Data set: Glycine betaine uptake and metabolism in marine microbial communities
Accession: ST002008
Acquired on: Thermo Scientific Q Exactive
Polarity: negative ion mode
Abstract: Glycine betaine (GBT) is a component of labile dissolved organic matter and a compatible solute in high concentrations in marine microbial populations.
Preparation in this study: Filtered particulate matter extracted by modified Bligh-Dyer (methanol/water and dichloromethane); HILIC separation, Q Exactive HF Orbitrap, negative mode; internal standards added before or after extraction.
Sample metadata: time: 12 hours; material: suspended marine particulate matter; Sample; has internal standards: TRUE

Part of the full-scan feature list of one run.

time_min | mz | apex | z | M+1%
7.91 | 107.0352 | 1.8e6 | - | -
7.91 | 132.0558 | 1.1e6 | - | -
7.99 | 60.8696 | 7.7e5 | - | -
8.02 | 60.9834 | 1.3e6 | - | -
8.09 | 60.0080 | 2.6e6 | - | -
8.09 | 60.9831 | 1.3e6 | - | -
8.14 | 106.0400 | 3.6e6 | - | -
8.18 | 303.6815 | 1.5e6 | - | -
8.24 | 61.0007 | 1.4e6 | - | -
8.26 | 60.8696 | 7.0e5 | - | -
8.27 | 106.0400 | 3.3e6 | - | -
8.37 | 60.9879 | 7.3e6 | - | -
8.43 | 60.8696 | 7.7e5 | - | -
8.46 | 60.9829 | 1.4e6 | - | -
8.52 | 60.9829 | 1.3e6 | - | -
8.54 | 62.9961 | 7.7e6 | - | -
8.56 | 60.9919 | 6.5e8 | - | -
8.57 | 74.9927 | 5.9e5 | - | -
8.69 | 134.8937 | 2.2e6 | - | -
8.70 | 106.0400 | 7.8e6 | 1 | 5
8.70 | 107.0352 | 2.3e6 | - | -
8.70 | 83.0239 | 1.7e6 | - | -
8.70 | 132.0558 | 1.5e6 | - | -
8.70 | 145.0511 | 1.4e6 | - | -
8.70 | 109.0397 | 1.4e6 | - | -
8.70 | 91.0290 | 8.0e5 | - | -
8.70 | 65.0134 | 6.7e5 | - | -
8.70 | 92.0243 | 6.2e5 | - | -
8.70 | 120.0557 | 6.1e5 | - | -
8.70 | 148.0508 | 5.9e5 | - | -
8.72 | 169.8333 | 8.7e5 | - | -
8.73 | 167.8361 | 6.9e5 | - | -
8.78 | 153.0388 | 1.1e6 | - | -
8.79 | 61.0010 | 1.1e6 | - | -
8.79 | 60.8696 | 6.3e5 | - | -
8.86 | 60.9831 | 1.2e6 | - | -
8.89 | 248.9734 | 5.7e7 | 1 | 2
8.89 | 134.8937 | 3.3e6 | - | -
8.89 | 80.9157 | 3.0e6 | - | -
8.89 | 136.8907 | 1.2e6 | - | -
8.89 | 157.9075 | 8.7e5 | 1 | 15
8.89 | 121.0510 | 6.3e5 | - | -
8.90 | 106.0400 | 5.0e6 | - | -
8.90 | 132.0558 | 9.3e5 | - | -
8.90 | 145.0511 | 5.8e5 | - | -
8.94 | 155.9104 | 1.2e6 | - | -
8.94 | 129.8920 | 9.3e5 | - | -
8.95 | 60.9879 | 5.1e6 | - | -
8.95 | 60.9827 | 8.6e5 | - | -
8.97 | 134.8937 | 2.8e6 | - | -
8.97 | 164.8387 | 1.1e6 | - | -
8.97 | 162.8417 | 1.0e6 | - | -
9.00 | 131.8890 | 1.0e6 | - | -
9.04 | 92.9269 | 1.8e6 | - | -
9.04 | 61.0007 | 9.5e5 | - | -
9.06 | 134.8937 | 1.6e6 | - | -
9.09 | 106.0400 | 4.0e6 | 1 | 6
9.12 | 94.9239 | 1.3e6 | - | -
9.15 | 61.9871 | 2.3e6 | - | -
9.19 | 155.0012 | 1.4e6 | - | -
9.25 | 107.0352 | 9.0e5 | - | -
9.25 | 132.0558 | 7.1e5 | - | -
9.39 | 60.9831 | 6.4e5 | - | -
9.42 | 61.9871 | 3.3e6 | - | -
9.48 | 171.0656 | 6.1e5 | 1 | 11
9.59 | 72.9419 | 7.1e5 | - | -
9.62 | 96.9687 | 1.0e7 | - | -
9.64 | 61.9871 | 3.6e6 | - | -
9.64 | 70.9449 | 9.2e5 | - | -
9.65 | 72.9419 | 8.3e5 | - | -
9.70 | 98.9657 | 4.0e6 | - | -
9.70 | 244.0828 | 7.2e5 | 1 | 14
9.72 | 92.9269 | 1.8e6 | - | -
9.73 | 197.8076 | 1.1e8 | - | -
9.73 | 132.8669 | 1.8e6 | - | -
9.73 | 134.8640 | 1.4e6 | - | -
9.73 | 94.9239 | 1.4e6 | - | -
9.73 | 164.8386 | 1.2e6 | - | -
9.73 | 136.8622 | 6.5e5 | - | -
9.75 | 144.8688 | 8.6e5 | - | -
9.75 | 146.8659 | 8.2e5 | - | -
9.75 | 145.0511 | 7.9e5 | - | -
9.76 | 130.8883 | 1.1e7 | 1 | 11
9.76 | 128.8912 | 9.0e6 | 1 | 14
9.76 | 134.8937 | 1.3e6 | - | -
9.76 | 134.8826 | 7.2e5 | - | -
9.78 | 110.9249 | 5.9e5 | - | -
9.79 | 155.9104 | 9.8e5 | - | -
9.79 | 157.9075 | 8.4e5 | - | -
9.81 | 134.8937 | 1.7e6 | - | -
9.82 | 106.0400 | 4.7e6 | - | -
9.82 | 60.9837 | 1.0e6 | - | -
9.82 | 109.0397 | 8.7e5 | - | -
9.82 | 169.8333 | 7.2e5 | - | -
9.87 | 154.0171 | 1.1e6 | - | -
9.87 | 60.9825 | 8.7e5 | - | -
9.89 | 61.9871 | 2.9e6 | - | -
9.89 | 61.0005 | 1.4e6 | - | -
9.89 | 80.9640 | 1.0e6 | - | -
9.92 | 107.0352 | 1.4e6 | - | -
9.92 | 132.0557 | 9.9e5 | - | -
9.93 | 167.0125 | 1.5e6 | - | -
9.96 | 60.9828 | 1.4e6 | - | -
10.07 | 214.0706 | 1.7e6 | - | -
10.09 | 61.9952 | 9.6e6 | - | -
10.09 | 61.9871 | 2.3e6 | - | -
10.10 | 213.0783 | 3.9e6 | - | -
10.10 | 60.9832 | 1.3e6 | - | -
10.10 | 129.0183 | 1.0e6 | - | -
10.10 | 71.0127 | 1.0e6 | - | -
10.12 | 115.0026 | 4.5e6 | - | -
10.12 | 135.0289 | 1.4e6 | - | -
10.18 | 61.0007 | 1.2e6 | - | -
10.20 | 106.0400 | 4.6e6 | 1 | 6
10.20 | 83.0239 | 1.2e6 | - | -
10.21 | 109.0396 | 1.2e6 | - | -
10.21 | 145.0511 | 8.1e5 | - | -
10.21 | 91.0291 | 7.1e5 | - | -
10.28 | 60.9832 | 1.4e6 | - | -
10.45 | 60.9830 | 1.3e6 | - | -
10.51 | 245.0433 | 9.8e5 | - | -
10.53 | 60.9835 | 1.3e6 | - | -
10.56 | 60.9919 | 6.3e8 | - | -
10.56 | 253.0931 | 6.8e5 | - | -
10.64 | 61.9871 | 2.6e6 | - | -
10.64 | 60.9828 | 1.6e6 | - | -
10.64 | 61.0009 | 1.1e6 | - | -
10.67 | 116.9275 | 8.6e5 | - | -
10.70 | 106.0400 | 3.9e6 | - | -
10.70 | 107.0352 | 1.4e6 | - | -
10.70 | 132.0558 | 8.2e5 | - | -
10.72 | 96.9763 | 6.1e5 | - | -
10.73 | 60.9830 | 1.4e6 | - | -
10.75 | 208.9343 | 8.4e5 | - | -
10.77 | 76.9688 | 2.2e6 | - | -
10.78 | 94.9795 | 1.9e7 | - | -
10.78 | 172.9573 | 7.7e6 | - | -
10.78 | 154.9466 | 3.0e6 | - | -
10.78 | 95.9790 | 1.0e6 | - | -
10.78 | 232.9247 | 8.3e5 | - | -
10.78 | 173.9569 | 7.8e5 | 1 | 18
10.78 | 194.9054 | 7.2e5 | - | -
10.80 | 96.9763 | 6.4e5 | - | -
10.81 | 60.9879 | 6.7e6 | - | -
10.83 | 124.0064 | 7.6e6 | - | -
10.91 | 60.9830 | 1.4e6 | - | -
10.91 | 60.8696 | 7.2e5 | - | -
10.94 | 128.0315 | 2.6e6 | - | -
11.08 | 106.0400 | 5.6e6 | - | -
11.08 | 107.0352 | 1.9e6 | - | -
11.08 | 109.0397 | 1.5e6 | - | -
11.08 | 83.0239 | 1.4e6 | - | -
11.08 | 60.9831 | 1.3e6 | - | -
11.08 | 91.0291 | 7.6e5 | - | -
11.16 | 165.0186 | 8.0e6 | 1 | 8
11.16 | 121.0285 | 2.6e6 | 1 | 7
11.22 | 61.0014 | 1.2e6 | - | -
11.24 | 107.0352 | 1.7e6 | - | -
11.24 | 65.0133 | 9.9e5 | - | -
11.24 | 91.0291 | 6.7e5 | - | -
11.24 | 92.0243 | 6.4e5 | - | -
11.33 | 145.0511 | 8.7e5 | - | -
11.35 | 60.9830 | 1.3e6 | - | -
11.39 | 155.0585 | 6.4e5 | - | -
11.50 | 61.0011 | 1.0e6 | - | -
11.53 | 107.0352 | 1.6e6 | - | -
11.53 | 60.9832 | 1.3e6 | - | -
11.53 | 132.0557 | 1.2e6 | - | -
11.53 | 145.0511 | 8.4e5 | - | -
11.58 | 60.8696 | 8.5e5 | - | -
11.64 | 61.0009 | 1.0e6 | - | -
11.67 | 106.0400 | 4.2e6 | - | -
11.72 | 61.9871 | 1.9e6 | - | -
11.72 | 94.9795 | 1.6e6 | - | -
11.72 | 60.8696 | 7.5e5 | - | -
11.73 | 61.0005 | 1.4e6 | - | -
11.78 | 60.9830 | 1.4e6 | - | -
11.78 | 61.0010 | 1.0e6 | - | -
11.80 | 60.8696 | 7.0e5 | - | -
11.84 | 145.0508 | 6.2e5 | - | -
11.90 | 353.1497 | 3.5e6 | - | -
11.90 | 107.0352 | 1.5e6 | - | -
11.90 | 341.1092 | 6.7e5 | 1 | 17
11.95 | 60.9830 | 1.4e6 | - | -
11.97 | 60.8695 | 7.6e5 | - | -
11.98 | 351.0414 | 1.6e6 | 1 | 11
12.07 | 106.0400 | 5.4e6 | - | -
12.07 | 107.0352 | 1.8e6 | - | -
12.07 | 109.0397 | 1.4e6 | - | -
12.07 | 145.0511 | 1.2e6 | - | -
12.09 | 60.8696 | 7.9e5 | - | -
12.14 | 317.0551 | 5.6e6 | 1 | 11
12.15 | 146.0450 | 2.7e6 | 1 | 6
12.17 | 61.0005 | 1.5e6 | - | -
12.17 | 60.8696 | 8.4e5 | - | -
12.17 | 61.1145 | 8.3e5 | - | -
12.28 | 61.0004 | 1.4e6 | - | -
12.28 | 60.9831 | 8.9e5 | - | -
12.36 | 106.0400 | 4.0e6 | - | -
12.44 | 60.9958 | 7.3e6 | - | -
12.47 | 106.0400 | 5.2e6 | 1 | 8
12.47 | 107.0352 | 2.1e6 | - | -
12.47 | 61.9871 | 1.9e6 | - | -
12.47 | 109.0397 | 1.4e6 | - | -
12.47 | 83.0239 | 1.2e6 | - | -
12.47 | 145.0511 | 8.8e5 | - | -
12.47 | 91.0291 | 7.3e5 | - | -
12.48 | 61.0008 | 1.3e6 | - | -
12.48 | 132.0557 | 1.2e6 | - | -
12.50 | 117.0183 | 2.0e6 | - | -
12.50 | 171.0154 | 5.9e5 | - | -
12.52 | 121.0434 | 4.7e6 | 1 | 6
12.52 | 60.9830 | 1.2e6 | - | -
12.53 | 147.0290 | 6.5e5 | - | -
12.55 | 60.9830 | 1.3e6 | - | -
12.68 | 145.0511 | 6.1e5 | - | -
12.70 | 61.9871 | 2.1e6 | - | -
12.70 | 107.0352 | 1.7e6 | - | -
12.73 | 60.9831 | 1.3e6 | - | -
12.73 | 60.8696 | 7.8e5 | - | -
12.74 | 353.1497 | 3.3e6 | - | -
12.81 | 61.0004 | 1.3e6 | - | -
12.92 | 165.0186 | 5.0e6 | 1 | 9
12.92 | 121.0285 | 9.8e5 | - | -
12.98 | 107.0352 | 2.6e6 | - | -
12.98 | 132.0558 | 1.4e6 | 1 | 8
12.98 | 145.0511 | 1.2e6 | - | -
12.98 | 92.0243 | 7.4e5 | - | -
12.98 | 131.0354 | 7.1e5 | - | -
12.98 | 171.0669 | 6.7e5 | - | -
12.98 | 105.0447 | 5.8e5 | - | -
13.01 | 60.8696 | 7.3e5 | - | -
13.04 | 60.9832 | 1.4e6 | - | -
13.06 | 65.0133 | 1.0e6 | - | -
13.06 | 133.0133 | 1.0e6 | - | -
13.07 | 61.0020 | 8.1e5 | - | -
13.11 | 136.0507 | 5.9e5 | - | -
13.12 | 60.8696 | 7.0e5 | - | -
13.23 | 94.9795 | 7.8e5 | - | -
13.28 | 60.9832 | 1.5e6 | - | -
13.28 | 83.0239 | 1.4e6 | - | -
13.28 | 82.0287 | 6.0e5 | - | -
13.30 | 106.0400 | 7.4e6 | 1 | 7
13.30 | 107.0352 | 2.9e6 | - | -
13.30 | 109.0397 | 1.8e6 | - | -
13.30 | 132.0558 | 1.6e6 | - | -
13.30 | 145.0511 | 1.1e6 | - | -
13.30 | 91.0291 | 9.9e5 | - | -
13.30 | 148.0508 | 7.8e5 | - | -
13.30 | 65.0133 | 7.8e5 | - | -
13.30 | 131.0354 | 7.5e5 | - | -
13.30 | 121.0509 | 6.6e5 | - | -
13.30 | 92.0243 | 6.4e5 | - | -
13.30 | 136.0507 | 5.8e5 | - | -
13.33 | 60.9831 | 1.5e6 | - | -
13.33 | 60.8696 | 7.7e5 | - | -
13.42 | 60.9835 | 1.2e6 | - | -
13.45 | 61.0006 | 1.5e6 | - | -
13.50 | 65.0134 | 1.7e6 | - | -
13.50 | 60.9825 | 1.1e6 | - | -
13.52 | 109.0397 | 1.6e6 | - | -
13.52 | 83.0239 | 1.5e6 | - | -
13.52 | 68.0130 | 6.0e5 | - | -
13.56 | 145.0511 | 1.3e6 | - | -
13.60 | 90.9702 | 1.6e6 | - | -
13.60 | 60.9829 | 1.5e6 | - | -
13.61 | 61.0012 | 1.0e6 | - | -
13.66 | 106.0400 | 6.8e6 | 1 | 6
13.66 | 107.0352 | 2.4e6 | - | -
13.66 | 91.0291 | 1.1e6 | - | -
13.66 | 145.0511 | 1.1e6 | - | -
13.66 | 131.0354 | 8.1e5 | - | -
13.66 | 130.0401 | 7.3e5 | - | -
13.66 | 120.0557 | 7.0e5 | - | -
13.66 | 121.0510 | 6.5e5 | - | -
13.66 | 148.0508 | 6.5e5 | - | -
13.66 | 157.0512 | 6.2e5 | - | -
13.66 | 118.0400 | 6.0e5 | - | -
13.66 | 105.0447 | 5.9e5 | - | -
13.69 | 74.9926 | 1.7e6 | - | -
13.69 | 60.9828 | 1.0e6 | - | -
13.75 | 60.9833 | 1.4e6 | - | -
13.78 | 106.0400 | 6.6e6 | 1 | 5
13.78 | 107.0352 | 2.7e6 | - | -
13.78 | 109.0397 | 1.8e6 | - | -
13.78 | 83.0239 | 1.6e6 | - | -
13.78 | 132.0558 | 1.3e6 | - | -
13.78 | 145.0511 | 1.1e6 | - | -
13.78 | 91.0290 | 9.7e5 | - | -
13.78 | 92.0243 | 6.2e5 | - | -
13.78 | 68.0130 | 6.1e5 | - | -
13.78 | 163.0618 | 6.1e5 | - | -
13.78 | 82.0287 | 6.0e5 | - | -
13.78 | 131.0354 | 5.9e5 | - | -
13.78 | 148.0508 | 5.9e5 | - | -
13.96 | 140.9765 | 6.7e6 | - | -
13.96 | 95.9831 | 3.6e6 | - | -
13.99 | 61.0006 | 1.6e6 | - | -
14.02 | 152.9168 | 8.1e5 | - | -
14.07 | 195.9266 | 2.0e6 | - | -
14.07 | 96.9418 | 1.3e6 | - | -
14.07 | 316.8611 | 8.7e5 | - | -
14.07 | 232.8745 | 6.7e5 | - | -
14.08 | 60.9919 | 7.6e8 | - | -
14.08 | 216.9092 | 3.4e6 | - | -
14.08 | 216.8967 | 1.4e6 | - | -
14.10 | 96.9589 | 8.1e8 | 1 | 0
14.10 | 194.9271 | 1.4e8 | 1 | 0
14.10 | 97.9583 | 6.3e6 | - | -
14.10 | 79.9562 | 3.5e6 | - | -
14.10 | 314.8649 | 3.5e6 | - | -
14.10 | 330.8424 | 1.3e6 | - | -
14.10 | 176.9163 | 1.3e6 | - | -
14.11 | 96.7140 | 8.7e5 | - | -
14.13 | 97.2049 | 7.7e5 | - | -
14.14 | 61.0006 | 1.6e6 | - | -
14.14 | 96.9765 | 1.3e6 | - | -
14.16 | 106.0400 | 6.3e6 | - | -
14.16 | 107.0352 | 3.0e6 | - | -
14.16 | 109.0396 | 1.7e6 | - | -
14.16 | 145.0511 | 1.3e6 | - | -
14.19 | 60.9831 | 1.5e6 | - | -
14.21 | 60.9879 | 7.6e6 | - | -
14.21 | 60.0080 | 2.1e6 | - | -
14.22 | 62.9961 | 8.3e6 | - | -
14.22 | 96.9770 | 7.0e5 | - | -
14.24 | 136.9391 | 1.8e6 | 1 | 19
14.24 | 118.9410 | 1.4e6 | - | -
14.24 | 60.8696 | 8.5e5 | - | -
14.24 | 60.9667 | 6.3e5 | - | -
14.26 | 61.9952 | 1.1e7 | - | -
14.26 | 106.0399 | 3.2e6 | - | -
14.27 | 88.9869 | 3.1e6 | - | -
14.32 | 61.1145 | 8.8e5 | - | -
14.34 | 88.9869 | 3.2e6 | - | -
14.35 | 106.0400 | 4.4e6 | - | -
14.35 | 132.0558 | 1.1e6 | - | -
14.35 | 109.0397 | 1.1e6 | - | -
14.37 | 83.0240 | 1.1e6 | - | -
14.52 | 60.9831 | 1.5e6 | - | -
14.53 | 61.0016 | 1.1e6 | - | -
14.65 | 60.9830 | 1.2e6 | - | -
14.68 | 107.0352 | 1.6e6 | - | -
14.68 | 145.0512 | 6.6e5 | - | -
14.70 | 74.9926 | 1.4e6 | - | -
14.74 | 60.9828 | 1.4e6 | - | -
14.79 | 106.0400 | 4.0e6 | - | -
14.80 | 60.8696 | 6.7e5 | - | -
14.82 | 61.0004 | 1.4e6 | - | -
14.85 | 60.9830 | 1.5e6 | - | -
14.89 | 60.9836 | 1.0e6 | - | -
14.96 | 60.8696 | 7.1e5 | - | -
15.03 | 60.9831 | 1.4e6 | - | -
15.06 | 107.0352 | 1.3e6 | - | -
15.06 | 60.8696 | 7.6e5 | - | -
15.14 | 106.0400 | 3.5e6 | - | -
15.15 | 107.0352 | 1.5e6 | - | -
15.25 | 60.9830 | 1.3e6 | - | -
15.40 | 61.0007 | 1.2e6 | - | -
15.42 | 60.9829 | 1.3e6 | - | -
15.42 | 116.9275 | 1.1e6 | - | -
15.48 | 61.0013 | 1.2e6 | - | -
15.51 | 107.0352 | 1.2e6 | - | -
15.53 | 60.9831 | 1.2e6 | - | -
15.64 | 61.0004 | 1.4e6 | - | -
15.67 | 116.9275 | 1.9e6 | - | -
15.67 | 60.8696 | 7.3e5 | - | -
15.68 | 60.9835 | 1.4e6 | - | -
15.82 | 60.9829 | 1.4e6 | - | -
15.92 | 60.0080 | 1.9e6 | - | -
15.92 | 209.0090 | 1.7e6 | 1 | 11
15.92 | 165.0187 | 7.9e5 | - | -
15.98 | 90.9702 | 1.7e6 | - | -
16.00 | 61.0003 | 1.3e6 | - | -
16.06 | 107.0353 | 1.8e6 | - | -
16.06 | 83.0239 | 1.6e6 | - | -
16.06 | 109.0397 | 1.6e6 | - | -
16.06 | 145.0511 | 8.3e5 | - | -
16.06 | 91.0290 | 6.9e5 | - | -
16.06 | 136.0507 | 6.4e5 | - | -
16.06 | 65.0134 | 6.0e5 | - | -
16.11 | 106.0400 | 4.7e6 | - | -
16.11 | 132.0558 | 1.0e6 | - | -
16.12 | 61.0006 | 1.5e6 | - | -
16.17 | 60.9833 | 1.2e6 | - | -
16.25 | 60.9831 | 1.3e6 | - | -
16.34 | 90.9702 | 1.6e6 | - | -
16.36 | 60.8696 | 7.1e5 | - | -
16.39 | 65.0134 | 6.2e5 | - | -
16.40 | 90.9702 | 1.6e6 | - | -
16.51 | 60.9830 | 1.4e6 | - | -
16.54 | 107.0352 | 1.7e6 | - | -
16.58 | 106.0400 | 3.9e6 | - | -
16.58 | 65.0133 | 1.1e6 | - | -
16.61 | 60.9814 | 1.1e6 | - | -
16.67 | 60.9831 | 1.5e6 | - | -
16.78 | 60.9831 | 1.4e6 | - | -
16.87 | 61.0005 | 1.4e6 | - | -
16.87 | 60.9832 | 1.3e6 | - | -
16.89 | 90.9702 | 1.8e6 | - | -
